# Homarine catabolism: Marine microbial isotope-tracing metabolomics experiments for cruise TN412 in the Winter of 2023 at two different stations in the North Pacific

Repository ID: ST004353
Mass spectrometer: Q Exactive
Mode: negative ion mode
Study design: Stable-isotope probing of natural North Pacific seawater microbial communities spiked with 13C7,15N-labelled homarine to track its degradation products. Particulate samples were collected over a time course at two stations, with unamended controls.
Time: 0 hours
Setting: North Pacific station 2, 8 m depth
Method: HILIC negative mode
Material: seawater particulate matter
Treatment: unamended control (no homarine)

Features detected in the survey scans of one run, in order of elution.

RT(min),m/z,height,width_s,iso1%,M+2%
0.08,157.051,4.0e5,5,-,-
0.08,154.061,3.3e5,3,-,-
0.08,87.019,2.5e5,5,-,-
0.08,112.998,2.4e5,3,-,-
0.08,99.008,1.2e5,4,-,-
0.08,124.002,1.2e5,7,-,-
0.08,155.035,9.8e4,8,-,-
0.08,63.991,6.7e4,11,-,-
0.08,119.048,5.9e4,7,-,-
0.09,61.017,3.8e5,4,-,-
0.09,100.039,3.5e5,3,-,-
0.09,134.894,3.1e5,4,-,-
0.09,137.940,3.1e5,5,-,-
0.09,96.969,2.9e5,5,-,-
0.09,92.049,2.3e5,4,-,-
0.09,101.023,2.2e5,4,-,-
0.09,136.891,1.3e5,4,-,-
0.09,76.998,1.1e5,5,-,-
0.09,185.010,6.9e4,4,-,-
0.13,100.001,8.9e4,5,-,-
0.13,98.955,5.7e4,5,-,-
0.13,138.910,4.8e4,9,-,-
0.15,440.861,4.0e5,12,-,-
0.15,144.975,2.6e5,25,-,-
0.15,506.832,2.2e5,18,-,-
0.15,180.957,1.2e5,26,-,-
0.15,546.825,1.2e5,10,-,-
0.15,246.930,1.2e5,14,-,-
0.15,314.900,8.5e4,9,-,-
0.15,303.903,7.2e4,6,-,-
0.15,114.935,6.3e4,38,-,-
0.15,163.963,5.1e4,9,-,-
0.15,190.943,5.0e4,20,-,-
0.15,352.895,4.6e4,8,-,-
0.16,367.882,3.4e5,10,-,-
0.16,131.035,2.9e5,13,-,-
0.16,612.796,2.3e5,11,-,-
0.16,140.977,2.3e5,11,-,-
0.16,147.067,2.2e5,13,-,-
0.16,124.051,1.9e5,13,-,-
0.16,135.067,1.1e5,16,-,-
0.16,173.082,1.1e5,4,-,-
0.16,718.762,9.6e4,10,-,-
0.16,632.793,6.9e4,9,-,-
0.16,453.851,6.0e4,10,-,-
0.16,377.983,5.5e4,12,-,-
0.16,178.902,4.9e4,4,-,-
0.16,118.917,4.2e4,7,-,-
0.16,418.867,3.8e4,9,-,-
0.18,184.967,2.8e5,17,-,-
0.18,138.066,1.7e5,13,-,-
0.18,336.889,7.1e4,21,-,-
0.18,123.067,6.4e4,6,-,-
0.18,199.073,5.0e4,10,-,-
0.18,134.059,3.8e4,10,-,-
0.19,665.779,6.9e4,12,-,-
0.19,101.980,5.3e4,25,-,-
0.19,409.868,5.3e4,9,-,-
0.19,311.169,3.9e4,7,-,-
0.21,559.815,9.0e4,16,-,-
0.21,229.935,8.6e4,13,-,-
0.21,312.914,8.5e4,11,-,-
0.21,824.726,7.9e4,9,-,-
0.21,579.811,6.1e4,15,-,-
0.21,335.900,5.1e4,14,-,-
0.21,348.387,4.2e4,6,-,-
0.21,401.370,3.9e4,8,-,-
0.23,145.983,1.9e5,29,-,-
0.23,389.871,6.4e4,7,-,-
0.23,158.072,6.1e4,8,-,-
0.23,230.936,5.6e4,12,-,-
0.23,228.089,4.1e4,11,-,-
0.24,61.001,2.8e5,9,-,-
0.24,61.026,5.5e4,13,-,-
0.27,91.021,1.5e5,111,-,-
0.29,61.001,4.1e5,30,-,-
0.30,685.776,4.2e4,16,-,-
0.32,183.067,6.1e4,19,-,-
0.33,164.964,4.6e4,10,-,-
0.35,146.965,2.3e5,34,-,-
0.35,61.017,1.8e5,14,-,-
0.37,61.027,7.9e4,18,-,-
0.37,418.866,4.0e4,12,-,-
0.38,117.091,9.1e4,38,-,-
0.40,314.900,4.9e4,7,-,-
0.40,632.793,4.6e4,4,-,-
0.40,128.034,3.8e4,8,-,-
0.45,123.067,6.5e4,23,-,-
0.48,228.089,5.5e4,8,-,-
0.48,210.078,4.3e4,11,-,-
0.48,169.051,4.2e4,12,-,-
0.49,157.051,2.4e5,15,-,-
0.49,61.002,1.7e5,6,-,-
0.49,177.078,1.5e5,13,-,-
0.49,104.024,8.3e4,6,-,-
0.49,156.056,8.2e4,10,-,-
0.49,225.089,6.7e4,14,-,-
0.49,272.019,5.8e4,59,-,-
0.49,109.051,5.8e4,18,-,-
0.49,199.073,5.2e4,6,-,-
